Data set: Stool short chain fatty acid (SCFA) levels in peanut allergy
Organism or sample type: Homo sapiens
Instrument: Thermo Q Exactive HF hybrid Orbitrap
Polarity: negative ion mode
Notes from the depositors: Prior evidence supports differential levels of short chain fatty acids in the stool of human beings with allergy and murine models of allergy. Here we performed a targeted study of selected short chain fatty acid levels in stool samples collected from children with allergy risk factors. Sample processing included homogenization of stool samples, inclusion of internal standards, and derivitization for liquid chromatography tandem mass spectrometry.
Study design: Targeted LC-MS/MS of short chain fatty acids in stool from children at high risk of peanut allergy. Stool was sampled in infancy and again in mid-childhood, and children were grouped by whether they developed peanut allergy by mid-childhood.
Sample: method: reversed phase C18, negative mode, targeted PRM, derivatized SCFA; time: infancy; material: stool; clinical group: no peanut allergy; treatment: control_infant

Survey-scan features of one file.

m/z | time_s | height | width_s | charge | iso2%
165.0551 | 609 | 1.2e4 | 11 | - | -
243.0114 | 610 | 5.3e3 | 6 | - | -
169.0864 | 610 | 1.5e4 | 8 | - | -
200.9330 | 610 | 5.6e3 | 15 | - | -
174.9971 | 610 | 2.1e4 | 3 | - | -
235.9911 | 610 | 1.4e4 | 4 | - | -
181.0164 | 610 | 9.5e3 | 4 | - | -
226.9975 | 610 | 3.3e4 | 8 | - | -
301.0583 | 611 | 1.5e4 | 3 | - | -
348.8599 | 611 | 5.8e3 | 23 | - | -
235.8617 | 611 | 1.4e4 | 5 | - | -
317.1088 | 611 | 9.6e3 | 4 | - | -
314.0902 | 611 | 8.1e3 | 3 | - | -
174.9154 | 611 | 1.7e4 | 3 | - | -
174.9974 | 612 | 1.8e4 | 2 | - | -
290.9497 | 612 | 8.4e3 | 2 | - | -
205.0869 | 612 | 1.4e4 | 7 | - | -
235.9895 | 612 | 1.3e4 | 2 | - | -
181.0159 | 612 | 8.8e3 | 3 | - | -
242.8763 | 612 | 5.8e3 | 12 | - | -
182.9213 | 612 | 2.0e4 | 11 | - | -
174.9958 | 612 | 1.8e4 | 2 | - | -
339.9124 | 612 | 8.7e3 | 4 | - | -
314.8746 | 613 | 6.3e3 | 9 | - | -
269.0534 | 613 | 6.5e3 | 2 | - | -
174.9143 | 613 | 1.9e4 | 4 | - | -
177.9518 | 613 | 5.6e3 | 3 | - | -
487.1959 | 613 | 5.5e3 | 2 | - | -
234.1583 | 613 | 5.4e3 | 15 | - | -
429.1537 | 614 | 6.4e3 | 3 | - | -
161.0350 | 615 | 1.6e4 | 3 | - | -
374.1689 | 615 | 7.7e3 | 3 | - | -
401.1879 | 615 | 1.1e4 | 3 | - | -
339.9119 | 615 | 8.3e3 | 2 | - | -
215.0099 | 615 | 2.1e4 | 1 | - | -
174.9153 | 615 | 1.9e4 | 2 | - | -
180.9304 | 615 | 8.4e3 | 2 | - | -
398.1689 | 615 | 7.6e3 | 2 | - | -
335.1733 | 616 | 2.9e4 | 3 | 1 | -
174.9969 | 616 | 1.9e4 | 4 | - | -
235.9909 | 616 | 1.3e4 | 4 | - | -
181.0163 | 616 | 8.9e3 | 4 | - | -
381.0889 | 616 | 1.3e4 | 3 | - | -
217.9629 | 616 | 1.0e4 | 3 | - | -
348.8599 | 616 | 6.3e3 | 23 | - | -
433.8376 | 616 | 5.6e3 | 14 | - | -
318.0929 | 617 | 2.6e4 | 3 | 1 | -
174.9144 | 617 | 1.8e4 | 2 | - | -
218.9698 | 617 | 1.7e4 | 1 | - | -
339.9117 | 617 | 7.4e3 | 6 | - | -
370.1643 | 617 | 6.8e3 | 3 | - | -
315.0742 | 618 | 2.2e4 | 3 | - | -
378.0700 | 618 | 1.2e4 | 3 | - | -
308.1258 | 618 | 9.9e3 | 3 | - | -
489.8306 | 618 | 6.8e3 | 38 | - | -
276.0995 | 618 | 5.4e3 | 3 | - | -
185.9157 | 618 | 5.3e3 | 11 | - | -
475.8608 | 618 | 6.4e3 | 39 | - | -
172.9292 | 619 | 5.5e3 | 11 | - | -
323.1156 | 619 | 7.0e3 | 2 | - | -
162.9819 | 620 | 5.7e3 | 10 | - | -
207.9844 | 620 | 5.5e3 | 40 | - | -
366.8881 | 620 | 6.3e3 | 42 | - | -
156.8947 | 620 | 5.4e3 | 6 | - | -
174.9137 | 621 | 1.9e4 | 4 | - | -
235.8607 | 621 | 1.4e4 | 3 | - | -
241.1448 | 621 | 6.1e3 | 9 | - | -
329.2341 | 621 | 9.6e3 | 4 | - | -
411.1877 | 621 | 6.1e3 | 3 | - | -
420.1689 | 621 | 9.5e3 | 3 | - | -
289.8908 | 621 | 5.7e3 | 30 | - | -
215.0513 | 622 | 2.7e4 | 7 | 1 | -
174.9968 | 622 | 2.1e4 | 6 | - | -
235.9907 | 622 | 1.4e4 | 6 | - | -
327.2184 | 622 | 1.3e4 | 3 | - | -
181.0160 | 622 | 1.0e4 | 6 | - | -
261.9199 | 622 | 6.7e3 | 10 | - | -
261.1893 | 622 | 8.2e3 | 4 | - | -
173.1179 | 622 | 1.8e4 | 6 | - | -
174.9154 | 622 | 1.7e4 | 3 | - | -
235.8634 | 622 | 1.2e4 | 3 | - | -
435.8950 | 623 | 5.4e3 | 32 | - | -
379.0807 | 623 | 1.6e4 | 3 | - | -
442.0763 | 623 | 8.8e3 | 2 | - | -
243.0111 | 623 | 5.6e3 | 16 | - | -
174.9965 | 624 | 2.0e4 | 7 | - | -
235.9904 | 624 | 1.4e4 | 4 | - | -
217.1446 | 624 | 9.4e3 | 9 | - | -
181.0157 | 624 | 9.3e3 | 7 | - | -
250.0473 | 624 | 6.3e3 | 2 | - | -
226.9974 | 624 | 3.4e4 | 6 | - | -
341.1096 | 625 | 2.2e4 | 7 | - | -
215.0098 | 625 | 1.8e4 | 1 | - | -
199.1338 | 625 | 1.1e4 | 8 | - | -
455.1031 | 625 | 1.1e4 | 7 | - | -
174.9140 | 625 | 2.0e4 | 3 | - | -
182.9214 | 625 | 1.9e4 | 7 | - | -
339.9122 | 625 | 1.1e4 | 7 | - | -
366.9314 | 625 | 6.0e3 | 8 | - | -
265.9111 | 625 | 5.7e3 | 22 | - | -
325.1487 | 626 | 8.8e3 | 6 | - | -
492.8067 | 626 | 5.5e3 | 28 | - | -
327.2184 | 627 | 1.4e4 | 3 | - | -
339.9107 | 627 | 7.3e3 | 5 | - | -
395.1906 | 627 | 5.6e3 | 3 | - | -
221.0819 | 627 | 1.5e4 | 4 | - | -
235.9903 | 627 | 1.4e4 | 4 | - | -
397.1171 | 627 | 1.1e4 | 3 | - | -
226.9974 | 628 | 2.9e4 | 4 | - | -
215.0098 | 628 | 1.5e4 | 2 | - | -
447.1280 | 628 | 1.1e4 | 2 | - | -
313.1486 | 628 | 8.6e3 | 4 | - | -
210.9297 | 629 | 6.1e3 | 3 | - | -
362.9418 | 629 | 6.3e3 | 41 | - | -
172.8675 | 629 | 6.3e3 | 22 | - | -
247.9628 | 630 | 5.4e3 | 26 | - | -
182.9212 | 630 | 1.7e4 | 4 | - | -
235.8619 | 630 | 1.4e4 | 7 | - | -
194.9664 | 630 | 5.7e3 | 21 | - | -
235.9909 | 631 | 1.1e4 | 4 | - | -
181.0162 | 631 | 7.7e3 | 4 | - | -
226.9975 | 632 | 3.2e4 | 6 | - | -
283.1015 | 632 | 1.5e4 | 5 | - | -
329.2341 | 632 | 7.5e3 | 3 | - | -
261.1893 | 632 | 7.1e3 | 3 | - | -
354.8965 | 632 | 5.8e3 | 10 | - | -
211.0975 | 633 | 6.3e3 | 47 | - | -
267.8872 | 633 | 5.5e3 | 20 | - | -
174.9144 | 633 | 1.9e4 | 7 | - | -
182.9213 | 633 | 1.4e4 | 13 | - | -
161.0449 | 633 | 9.9e3 | 6 | - | -
221.0667 | 634 | 8.8e3 | 5 | - | -
455.1030 | 634 | 1.9e4 | 5 | - | -
362.1730 | 634 | 1.2e4 | 3 | - | -
493.1620 | 634 | 1.0e4 | 2 | - | -
339.9123 | 634 | 8.8e3 | 8 | - | -
425.1690 | 634 | 7.4e3 | 3 | - | -
457.1852 | 634 | 2.8e4 | 3 | 1 | -
409.0973 | 635 | 6.3e3 | 4 | - | -
444.8921 | 635 | 5.4e3 | 45 | - | -
339.9117 | 635 | 7.2e3 | 3 | - | -
174.9967 | 636 | 1.9e4 | 6 | - | -
369.1576 | 636 | 1.6e4 | 3 | - | -
270.0890 | 636 | 1.4e4 | 3 | - | -
235.9906 | 636 | 1.4e4 | 6 | - | -
181.0160 | 636 | 9.3e3 | 6 | - | -
215.0098 | 636 | 1.6e4 | 2 | - | -
341.0958 | 636 | 6.3e3 | 1 | - | -
433.8376 | 636 | 5.6e3 | 8 | - | -
213.8732 | 636 | 5.4e3 | 3 | - | -
372.1765 | 636 | 2.9e4 | 4 | 1 | -
305.1190 | 636 | 2.0e4 | 3 | 1 | -
290.1979 | 636 | 1.9e4 | 8 | - | -
313.1162 | 636 | 6.8e3 | 3 | - | -
418.8470 | 636 | 5.3e3 | 1 | - | -
227.1290 | 637 | 2.3e4 | 4 | - | -
364.8788 | 637 | 5.6e3 | 7 | - | -
232.9983 | 637 | 5.5e3 | 28 | - | -
180.9307 | 637 | 6.6e3 | 3 | - | -
169.0865 | 637 | 5.4e3 | 4 | - | -
496.3221 | 638 | 1.2e4 | 12 | - | -
475.1984 | 638 | 7.1e3 | 2 | - | -
329.2341 | 638 | 9.8e3 | 4 | - | -
362.9417 | 638 | 5.7e3 | 18 | - | -
235.8619 | 639 | 1.4e4 | 3 | - | -
226.9008 | 639 | 5.6e3 | 16 | - | -
174.9144 | 639 | 2.0e4 | 2 | - | -
325.1160 | 639 | 1.4e4 | 3 | - | -
347.1004 | 639 | 1.1e4 | 3 | - | -
298.0969 | 639 | 7.8e3 | 3 | - | -
311.8525 | 640 | 5.7e3 | 20 | - | -
459.1806 | 640 | 6.6e3 | 2 | - | -
210.9298 | 640 | 5.6e3 | 13 | - | -
235.9905 | 641 | 1.4e4 | 5 | - | -
181.0159 | 641 | 9.3e3 | 5 | - | -
324.1850 | 641 | 7.3e3 | 3 | - | -
174.9966 | 641 | 1.9e4 | 5 | - | -
285.9925 | 641 | 5.4e3 | 7 | - | -
339.9126 | 642 | 9.9e3 | 7 | - | -
454.1493 | 642 | 5.9e3 | 3 | - | -
152.0220 | 643 | 1.1e4 | 3 | - | -
182.9213 | 643 | 1.4e4 | 7 | - | -
185.1179 | 643 | 5.5e3 | 9 | - | -
174.9141 | 644 | 2.0e4 | 4 | - | -
235.8621 | 644 | 1.3e4 | 7 | - | -
180.9293 | 644 | 9.3e3 | 4 | - | -
255.1514 | 644 | 2.6e4 | 3 | - | -
284.9325 | 644 | 5.5e3 | 48 | - | -
200.9330 | 644 | 5.4e3 | 32 | - | -
226.9974 | 645 | 3.1e4 | 4 | - | -
313.1160 | 645 | 2.3e4 | 3 | 1 | -
411.1612 | 645 | 7.3e3 | 3 | - | -
278.1881 | 645 | 6.2e3 | 12 | - | -
156.8948 | 645 | 5.5e3 | 11 | - | -
286.0969 | 645 | 1.4e4 | 3 | - | -
315.1818 | 645 | 8.7e3 | 3 | - | -
339.9122 | 646 | 8.5e3 | 7 | - | -
235.9905 | 646 | 1.4e4 | 7 | - | -
174.9966 | 646 | 1.9e4 | 7 | - | -
181.0159 | 646 | 9.1e3 | 8 | - | -
